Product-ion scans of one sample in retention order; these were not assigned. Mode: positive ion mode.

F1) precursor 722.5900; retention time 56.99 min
m/z | Rel. Int.
184.072 | 100
185.076 | 25
186.077 | 12
124.999 | 6

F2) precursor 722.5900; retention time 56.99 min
m/z | Rel. Int.
184.041 | 100
185.046 | 33
598.635 | 23
186.030 | 14

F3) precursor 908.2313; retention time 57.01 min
m/z | Rel. Int.
355.068 | 100
359.026 | 40
285.008 | 38
299.060 | 30
341.016 | 24
281.050 | 23
223.062 | 21
149.044 | 12
225.041 | 9
429.086 | 8
266.997 | 6
415.034 | 4
371.099 | 4
184.072 | 3

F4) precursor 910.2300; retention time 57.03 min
m/z | Rel. Int.
355.068 | 100
357.065 | 56
285.008 | 48
356.068 | 43
359.027 | 40
299.060 | 35
281.049 | 34
341.016 | 26
361.024 | 23
225.042 | 20
286.007 | 17
223.062 | 17
300.062 | 17
342.016 | 15
282.049 | 14
287.006 | 14
283.018 | 14
343.013 | 14
360.025 | 13
301.057 | 12
149.043 | 11
283.043 | 11

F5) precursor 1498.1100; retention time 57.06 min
m/z | Rel. Int.
763.771 | 100
736.741 | 92
748.695 | 58
750.698 | 55
735.696 | 42
764.740 | 40
762.741 | 39
946.873 | 35
766.590 | 35
749.820 | 33
776.885 | 32
737.653 | 31
778.791 | 30
761.759 | 27
1090.775 | 25
945.538 | 24
751.839 | 23
947.653 | 20
1440.192 | 20
919.848 | 19
746.694 | 19
605.592 | 18

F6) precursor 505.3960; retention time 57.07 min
m/z | Rel. Int.
487.570 | 100
460.367 | 62
417.013 | 32
447.485 | 26
442.340 | 20
283.095 | 20
488.306 | 20
445.353 | 17
281.081 | 17
431.480 | 16
459.329 | 14
497.075 | 14
282.240 | 13
319.128 | 11
489.200 | 8
391.386 | 7
221.139 | 7
407.308 | 7
461.506 | 6
209.188 | 6
449.478 | 6
364.406 | 5

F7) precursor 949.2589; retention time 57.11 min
m/z | Rel. Int.
931.876 | 100
930.924 | 75
525.359 | 50
834.787 | 39
768.785 | 35
889.800 | 30
782.186 | 29
761.947 | 28
745.872 | 28
826.194 | 27
511.441 | 27
847.251 | 27
753.238 | 26
619.463 | 26
913.415 | 24
885.635 | 24
375.086 | 24
839.387 | 24
767.796 | 23
629.629 | 23
345.119 | 19
234.065 | 19

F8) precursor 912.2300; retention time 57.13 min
m/z | Rel. Int.
373.111 | 100
447.153 | 92
357.024 | 84
283.016 | 67
431.099 | 66
371.065 | 64
448.104 | 59
343.002 | 58
446.226 | 50
449.155 | 49
355.082 | 48
356.130 | 46
372.087 | 44
445.194 | 41
281.011 | 40
267.016 | 38
521.239 | 33
374.165 | 33
342.034 | 32
430.201 | 31
269.025 | 31
358.112 | 31

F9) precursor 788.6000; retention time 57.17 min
m/z | Rel. Int.
183.999 | 100
185.005 | 19
745.541 | 18
185.956 | 5
647.656 | 3

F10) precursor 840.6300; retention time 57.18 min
m/z | Rel. Int.
184.023 | 100
185.000 | 18
655.648 | 6

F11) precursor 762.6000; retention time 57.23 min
m/z | Rel. Int.
184.053 | 100
184.996 | 20
663.541 | 12
186.096 | 8
577.666 | 4
744.770 | 4

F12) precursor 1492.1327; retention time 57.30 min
m/z | Rel. Int.
917.717 | 100
746.603 | 94
747.733 | 90
734.645 | 85
759.692 | 69
761.745 | 23
760.739 | 19
748.719 | 17
773.743 | 14
1434.262 | 13
930.800 | 9
758.792 | 9
733.909 | 9
720.797 | 8
721.728 | 8
929.742 | 7
916.773 | 7
774.705 | 6
775.719 | 6
719.687 | 6
772.764 | 6
718.649 | 6

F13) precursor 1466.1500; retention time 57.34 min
m/z | Rel. Int.
746.699 | 100
720.651 | 96
734.717 | 25
760.780 | 20
747.769 | 17
748.761 | 14
718.691 | 12
719.677 | 10
929.760 | 9
903.767 | 9
732.658 | 9
721.653 | 6
1407.210 | 6
745.789 | 4
761.802 | 3

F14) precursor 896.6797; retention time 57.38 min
m/z | Rel. Int.
711.688 | 100
838.805 | 65
878.704 | 44
837.666 | 30
702.537 | 30
836.810 | 23
314.188 | 20
861.386 | 18
879.538 | 15
809.454 | 13
790.669 | 11
712.760 | 9
713.601 | 9
801.615 | 8
623.639 | 8
464.469 | 8
507.311 | 7
647.489 | 7
563.949 | 7
756.702 | 7
792.550 | 7
390.254 | 7

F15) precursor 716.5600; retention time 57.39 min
m/z | Rel. Int.
378.289 | 100
364.287 | 42
339.307 | 27
698.600 | 23
353.328 | 13
575.525 | 10
392.292 | 3

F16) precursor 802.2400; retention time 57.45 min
m/z | Rel. Int.
184.065 | 100
758.612 | 55
677.625 | 47
759.588 | 42
678.606 | 27
185.041 | 17
418.392 | 9
660.696 | 9
783.767 | 7
661.688 | 6
742.698 | 6
784.811 | 6
679.635 | 5
743.618 | 4
757.652 | 4

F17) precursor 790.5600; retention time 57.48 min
m/z | Rel. Int.
184.004 | 100
605.610 | 47
649.547 | 37
747.541 | 35
406.289 | 32
184.990 | 15
385.266 | 12
772.610 | 9
610.682 | 7
186.007 | 5
746.638 | 5
731.592 | 4

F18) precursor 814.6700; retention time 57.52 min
m/z | Rel. Int.
183.991 | 100
629.535 | 43
184.990 | 31
796.713 | 21
185.975 | 15
796.034 | 5
771.599 | 5
673.603 | 4

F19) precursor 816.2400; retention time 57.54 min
m/z | Rel. Int.
184.072 | 100
185.076 | 23
186.077 | 18
124.999 | 7
187.080 | 3

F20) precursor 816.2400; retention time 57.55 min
m/z | Rel. Int.
184.012 | 100
757.564 | 39
630.586 | 32
797.749 | 28
184.987 | 27
185.998 | 21
773.573 | 20
675.663 | 17
631.676 | 15
772.584 | 11
798.740 | 9
674.632 | 7
629.558 | 4
756.570 | 4
186.919 | 4

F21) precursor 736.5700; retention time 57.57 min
m/z | Rel. Int.
184.072 | 100
185.076 | 25
186.077 | 11

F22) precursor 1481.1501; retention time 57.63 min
m/z | Rel. Int.
720.682 | 100
762.670 | 72
734.667 | 19
776.678 | 16
945.776 | 11
748.656 | 10
747.643 | 9
763.627 | 8
719.685 | 7
1423.266 | 7
735.654 | 6
746.660 | 6
764.649 | 5
721.670 | 5
718.755 | 4
761.675 | 4
903.774 | 3
736.691 | 3

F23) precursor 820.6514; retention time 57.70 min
m/z | Rel. Int.
762.646 | 100
679.610 | 75
183.963 | 60
761.616 | 36
760.592 | 35
776.602 | 17
777.594 | 16
678.629 | 11
635.634 | 8
802.725 | 5
759.620 | 5
677.974 | 4

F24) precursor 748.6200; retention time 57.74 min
m/z | Rel. Int.
184.021 | 100
185.002 | 17
607.616 | 15
624.601 | 12
185.963 | 6
364.256 | 4

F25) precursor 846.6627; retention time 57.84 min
m/z | Rel. Int.
705.625 | 100
787.581 | 39
661.646 | 36
184.023 | 14
828.695 | 13
803.669 | 11
786.671 | 9
788.581 | 7
801.732 | 6
783.830 | 6
829.856 | 4
659.831 | 4
564.337 | 3
562.350 | 3

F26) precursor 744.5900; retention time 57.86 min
m/z | Rel. Int.
603.616 | 100
184.058 | 75
684.589 | 31
685.586 | 20
504.407 | 5
604.251 | 4

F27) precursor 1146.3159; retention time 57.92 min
m/z | Rel. Int.
1112.186 | 100
429.075 | 32
355.064 | 25
430.081 | 14
356.069 | 13
503.137 | 10
281.066 | 10
341.006 | 9
504.111 | 7
445.109 | 6
1110.510 | 4
372.113 | 4
281.981 | 4
371.057 | 4
341.978 | 3
1096.339 | 3

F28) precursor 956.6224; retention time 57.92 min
m/z | Rel. Int.
264.267 | 100
265.270 | 67
184.072 | 22
252.268 | 11
282.278 | 10
900.449 | 9
430.837 | 8
788.055 | 7
561.086 | 7
175.915 | 7
229.096 | 7
320.831 | 7
651.263 | 7
520.154 | 7
327.386 | 7
629.278 | 6
422.441 | 6
781.559 | 6
550.007 | 6
145.918 | 6
148.162 | 6
103.067 | 5

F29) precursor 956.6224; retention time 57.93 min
m/z | Rel. Int.
614.696 | 100
632.734 | 87
900.582 | 73
613.817 | 63
264.260 | 51
265.294 | 39
938.987 | 39
631.523 | 33
630.780 | 20
810.647 | 16
920.791 | 15
612.778 | 15
794.882 | 14
601.519 | 10
266.229 | 10
616.711 | 10
615.764 | 9
596.496 | 9
699.670 | 9
896.768 | 8
947.455 | 7
897.641 | 7

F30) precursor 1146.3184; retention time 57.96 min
m/z | Rel. Int.
1111.197 | 100
429.111 | 44
355.086 | 34
503.176 | 14
341.094 | 13
281.016 | 11
445.228 | 7
267.040 | 7
371.153 | 7
1109.661 | 6
577.170 | 4

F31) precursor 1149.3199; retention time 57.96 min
m/z | Rel. Int.
1114.113 | 100
429.976 | 15
356.061 | 13
355.160 | 12
431.160 | 11
357.061 | 10
281.075 | 9
429.058 | 8
1112.529 | 6
504.060 | 6
371.264 | 5
341.877 | 5
1098.111 | 5
341.011 | 5
1114.819 | 4
372.156 | 4
432.084 | 4
503.158 | 3

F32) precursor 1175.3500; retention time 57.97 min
m/z | Rel. Int.
429.144 | 100
355.057 | 98
431.130 | 87
430.092 | 76
356.181 | 74
281.070 | 62
1113.385 | 58
371.215 | 51
445.187 | 38
503.112 | 32
795.683 | 32
342.027 | 26
357.096 | 24
519.298 | 22
341.057 | 22
794.022 | 19
1112.195 | 18
505.320 | 16
577.134 | 15
250.972 | 15
283.136 | 15
579.256 | 14

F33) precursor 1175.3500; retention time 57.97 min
m/z | Rel. Int.
429.119 | 100
355.065 | 73
430.119 | 58
1112.037 | 38
281.018 | 33
356.132 | 29
504.116 | 23
341.148 | 22
503.137 | 19
282.127 | 18
267.036 | 18
371.182 | 14
445.179 | 14
652.329 | 12
325.026 | 10
446.184 | 9
372.207 | 9
249.193 | 7
342.023 | 7
415.059 | 6
296.924 | 5
1112.657 | 5

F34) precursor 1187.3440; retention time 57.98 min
m/z | Rel. Int.
782.146 | 100
766.963 | 72
806.568 | 72
746.762 | 60
898.194 | 58
547.192 | 55
807.179 | 50
1044.809 | 49
1036.064 | 44
775.715 | 43
947.779 | 40
875.983 | 27
763.047 | 26
714.131 | 21
517.388 | 19
694.720 | 17
859.991 | 15
506.398 | 10

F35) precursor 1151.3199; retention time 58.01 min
m/z | Rel. Int.
1116.399 | 100
1115.686 | 24
357.079 | 17
431.120 | 15
430.180 | 12
355.172 | 10
1100.247 | 8
432.046 | 7
429.160 | 7
433.139 | 7
343.021 | 7
358.040 | 6
281.078 | 6
356.152 | 6
504.190 | 6
506.125 | 5
1133.172 | 5
505.187 | 5
282.105 | 4
434.276 | 4
342.069 | 4
447.330 | 4

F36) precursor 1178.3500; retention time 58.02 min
m/z | Rel. Int.
1115.379 | 100
357.195 | 91
429.056 | 89
431.060 | 87
355.165 | 82
356.066 | 79
341.202 | 60
432.172 | 47
446.204 | 44
342.045 | 34
358.109 | 31
430.127 | 31
504.208 | 30
359.115 | 28
267.039 | 28
283.122 | 26
445.160 | 25
1114.292 | 23
343.010 | 23
327.063 | 19
902.709 | 16
372.213 | 16

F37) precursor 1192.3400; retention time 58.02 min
m/z | Rel. Int.
811.296 | 100
763.753 | 53
969.053 | 40
1177.379 | 38
879.057 | 35
1129.049 | 33
916.784 | 32
801.684 | 31
585.518 | 29
771.369 | 28
553.473 | 27
1062.000 | 26
552.179 | 25
891.038 | 24
1015.182 | 24
1147.885 | 24
503.433 | 22
810.605 | 20
728.516 | 20
762.854 | 19
863.721 | 19
1069.675 | 19

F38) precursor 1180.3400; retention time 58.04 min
m/z | Rel. Int.
431.216 | 100
1117.206 | 97
355.152 | 89
357.155 | 85
356.195 | 67
433.110 | 62
430.170 | 52
432.113 | 49
447.328 | 45
283.053 | 45
506.256 | 43
1162.074 | 41
340.981 | 36
374.329 | 32
358.094 | 30
429.048 | 27
507.126 | 27
267.014 | 26
285.001 | 26
250.911 | 26
505.094 | 24
652.596 | 23

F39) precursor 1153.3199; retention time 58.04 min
m/z | Rel. Int.
1137.185 | 100
679.798 | 95
915.023 | 94
850.665 | 92
375.404 | 92
664.521 | 90
391.986 | 87
430.289 | 85
401.414 | 85
340.039 | 84
395.429 | 84
617.141 | 81
215.158 | 79
564.722 | 79
242.302 | 76
539.606 | 76
331.339 | 76
820.083 | 76
344.222 | 75
435.997 | 71

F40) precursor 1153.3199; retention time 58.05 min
m/z | Rel. Int.
1118.380 | 100
1117.771 | 45

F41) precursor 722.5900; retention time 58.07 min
m/z | Rel. Int.
184.072 | 100
185.076 | 25
186.077 | 11
598.549 | 4
124.999 | 4

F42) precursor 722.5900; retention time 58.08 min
m/z | Rel. Int.
183.997 | 100
184.990 | 34
598.552 | 26
186.007 | 14

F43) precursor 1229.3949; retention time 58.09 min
m/z | Rel. Int.
1212.467 | 100
1170.220 | 84
829.798 | 43
521.423 | 40
883.997 | 38
1140.740 | 34
603.402 | 34
1136.253 | 27
757.078 | 26
768.556 | 26
967.731 | 24
698.176 | 23
741.845 | 23
892.642 | 20
871.267 | 19
945.358 | 15
1033.821 | 15
810.622 | 15
938.138 | 13
784.684 | 11
734.815 | 7
934.840 | 6

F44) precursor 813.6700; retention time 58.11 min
m/z | Rel. Int.
184.012 | 100
185.030 | 17
795.705 | 17
753.592 | 13
754.592 | 9
794.689 | 6
186.014 | 5
628.608 | 4

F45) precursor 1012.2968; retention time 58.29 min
m/z | Rel. Int.
964.187 | 100
429.149 | 75
978.266 | 53
504.085 | 45
430.135 | 44
355.975 | 25
355.172 | 18
503.209 | 17
282.196 | 17
341.104 | 14
342.037 | 13
281.041 | 13
266.994 | 11
371.226 | 10
446.194 | 10
926.107 | 8
338.193 | 7
445.257 | 6
981.211 | 6
725.546 | 6
726.222 | 5
962.146 | 5

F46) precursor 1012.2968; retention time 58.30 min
m/z | Rel. Int.
963.226 | 100
429.027 | 81
503.116 | 70
355.039 | 37
977.306 | 34
281.083 | 22
340.984 | 20
445.163 | 16
371.134 | 11
993.769 | 10
519.217 | 8
325.149 | 7
961.807 | 7
267.042 | 6
956.584 | 6
947.541 | 5
415.127 | 5
946.935 | 4
725.090 | 4
592.905 | 3
741.510 | 3
667.099 | 3

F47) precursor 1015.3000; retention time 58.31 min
m/z | Rel. Int.
966.339 | 100
504.099 | 73
965.678 | 62
980.272 | 52
430.049 | 49
431.093 | 47
429.093 | 38
356.095 | 37
281.106 | 33
503.110 | 32
505.210 | 32
623.520 | 26
355.064 | 24
282.090 | 21
506.044 | 21
358.138 | 20
432.160 | 19
342.142 | 15
998.256 | 15
373.128 | 14
372.018 | 14
996.970 | 14

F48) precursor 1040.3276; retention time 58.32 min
m/z | Rel. Int.
429.092 | 100
503.068 | 84
355.022 | 55
280.995 | 47
963.311 | 43
340.914 | 26
977.316 | 25
445.125 | 21
371.134 | 17
519.209 | 8
266.993 | 7
324.973 | 6
415.154 | 5
248.930 | 5
962.685 | 4
264.975 | 4
502.232 | 4
947.177 | 3
1023.119 | 3

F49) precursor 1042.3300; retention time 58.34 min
m/z | Rel. Int.
431.061 | 100
355.110 | 90
503.150 | 76
430.198 | 65
965.100 | 64
979.297 | 54
505.222 | 50
429.304 | 41
356.075 | 40
504.108 | 30
267.040 | 29
357.068 | 29
281.150 | 28
342.328 | 24
340.932 | 23
283.042 | 19
371.207 | 19
925.126 | 12
447.231 | 12
866.114 | 12
726.398 | 11
521.126 | 11

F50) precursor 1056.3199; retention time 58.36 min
m/z | Rel. Int.
433.265 | 100
1037.766 | 21
434.325 | 20
505.265 | 13
744.555 | 8
1038.764 | 7
830.122 | 6
446.451 | 5
813.616 | 5
415.364 | 5
416.051 | 4
580.539 | 4
778.852 | 4
743.478 | 3
503.019 | 3
944.675 | 3
645.805 | 3
582.806 | 3

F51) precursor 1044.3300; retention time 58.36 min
m/z | Rel. Int.
505.210 | 100
431.126 | 89
967.146 | 82
430.081 | 79
432.021 | 70
503.374 | 69
506.134 | 61
981.452 | 56
429.164 | 53
1026.693 | 50
504.311 | 50
357.182 | 49
281.126 | 45
342.980 | 43
356.132 | 43
355.178 | 38
372.427 | 34
506.992 | 32
341.037 | 31
447.186 | 29
282.109 | 29
342.026 | 27

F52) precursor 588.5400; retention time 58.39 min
m/z | Rel. Int.
262.251 | 100
280.262 | 17
250.251 | 11

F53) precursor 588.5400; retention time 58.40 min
m/z | Rel. Int.
553.572 | 100
570.610 | 96
262.252 | 76
314.304 | 59
315.389 | 48
571.615 | 42
313.327 | 23
558.686 | 9
552.732 | 6
326.380 | 6
568.830 | 3

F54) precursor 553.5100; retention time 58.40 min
m/z | Rel. Int.
239.196 | 100
240.192 | 87
123.064 | 12
137.051 | 11
222.175 | 10
221.178 | 9
241.236 | 8
151.099 | 6
124.083 | 5
138.136 | 5
125.051 | 4
165.126 | 4
152.066 | 3

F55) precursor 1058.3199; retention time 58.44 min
m/z | Rel. Int.
1040.951 | 100
252.017 | 88
433.281 | 80
457.423 | 72
418.457 | 67
1039.916 | 65
483.119 | 64
425.396 | 62
831.952 | 61
956.783 | 60
450.161 | 57
953.787 | 49
647.541 | 47
985.724 | 46
506.199 | 46
814.069 | 41
654.434 | 40
724.743 | 38
1025.699 | 38
454.190 | 36
357.997 | 36
630.152 | 35

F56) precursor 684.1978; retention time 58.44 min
m/z | Rel. Int.
359.027 | 100
341.016 | 68
355.068 | 52
221.083 | 39
149.044 | 35
225.042 | 33
285.008 | 26
429.087 | 24
239.094 | 19
299.060 | 17
281.050 | 13
400.983 | 13
167.055 | 8
418.993 | 7
223.062 | 6
475.001 | 5
266.997 | 4
324.985 | 4

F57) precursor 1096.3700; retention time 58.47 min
m/z | Rel. Int.
627.844 | 100
1063.992 | 96
1077.952 | 84
504.447 | 83
975.642 | 82
981.886 | 82
389.289 | 80
659.706 | 78
1060.018 | 74
1057.817 | 68
663.589 | 63
317.089 | 59
644.620 | 56
840.036 | 51
531.435 | 51
623.686 | 49
1061.846 | 44
767.705 | 43
787.258 | 41
782.865 | 38
792.867 | 38
770.835 | 36

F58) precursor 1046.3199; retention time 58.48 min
m/z | Rel. Int.
969.274 | 100
1028.085 | 57
432.181 | 47
983.364 | 44
431.205 | 37
507.196 | 34
358.191 | 32
788.853 | 30
505.268 | 29
430.156 | 28
508.205 | 28
504.346 | 25
281.115 | 24
506.242 | 23
283.111 | 22
448.154 | 21
357.065 | 20
433.196 | 19
435.166 | 17
968.246 | 16
434.182 | 16
356.150 | 15

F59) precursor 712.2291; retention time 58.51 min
m/z | Rel. Int.
266.283 | 100
294.314 | 14
359.025 | 5
355.067 | 4
341.017 | 4
654.308 | 4
435.403 | 3
439.345 | 3

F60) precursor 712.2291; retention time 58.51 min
m/z | Rel. Int.
266.290 | 100
429.277 | 48
666.674 | 39
593.179 | 36
551.643 | 25
439.446 | 23
667.716 | 20
587.656 | 18
694.891 | 18
653.772 | 12
355.161 | 11
693.739 | 11
537.707 | 10
565.643 | 9
677.583 | 8
614.527 | 7
695.717 | 7
503.250 | 7
425.378 | 7
649.600 | 6
420.469 | 6
292.345 | 6

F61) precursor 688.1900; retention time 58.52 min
m/z | Rel. Int.
361.024 | 100
343.014 | 59
149.044 | 47
357.066 | 41
362.025 | 40
363.022 | 33
221.083 | 32
360.027 | 31
225.042 | 30
287.005 | 30
359.029 | 28
342.016 | 25
227.038 | 25
151.041 | 23
223.079 | 23
344.014 | 23
345.013 | 21
358.065 | 18
222.083 | 16
285.008 | 15
341.015 | 15
239.093 | 15

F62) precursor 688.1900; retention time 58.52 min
m/z | Rel. Int.
431.079 | 100
433.094 | 89
432.092 | 60
430.134 | 30
357.082 | 22
429.083 | 18
343.022 | 17
671.461 | 14
359.045 | 10
358.055 | 10
344.025 | 7
345.039 | 7
356.076 | 7
341.048 | 7
355.084 | 7
342.054 | 6
220.988 | 3
447.132 | 3

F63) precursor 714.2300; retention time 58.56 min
m/z | Rel. Int.
309.369 | 100
283.262 | 58
431.152 | 34
266.289 | 33
696.878 | 30
695.886 | 29
430.297 | 28
295.346 | 22
505.215 | 18
697.666 | 16
652.420 | 15
595.229 | 13
625.620 | 11
429.148 | 10
594.244 | 10
559.447 | 10
668.743 | 9
355.181 | 9
626.722 | 9
337.346 | 9
357.263 | 9
311.142 | 9

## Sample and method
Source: Mus musculus
Mass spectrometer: LTQ Orbitrap Velos
Preparation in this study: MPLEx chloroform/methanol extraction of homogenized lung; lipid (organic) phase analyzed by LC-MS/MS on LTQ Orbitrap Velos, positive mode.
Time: 4 days
Method: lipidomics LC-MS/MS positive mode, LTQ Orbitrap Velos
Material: lung
Study: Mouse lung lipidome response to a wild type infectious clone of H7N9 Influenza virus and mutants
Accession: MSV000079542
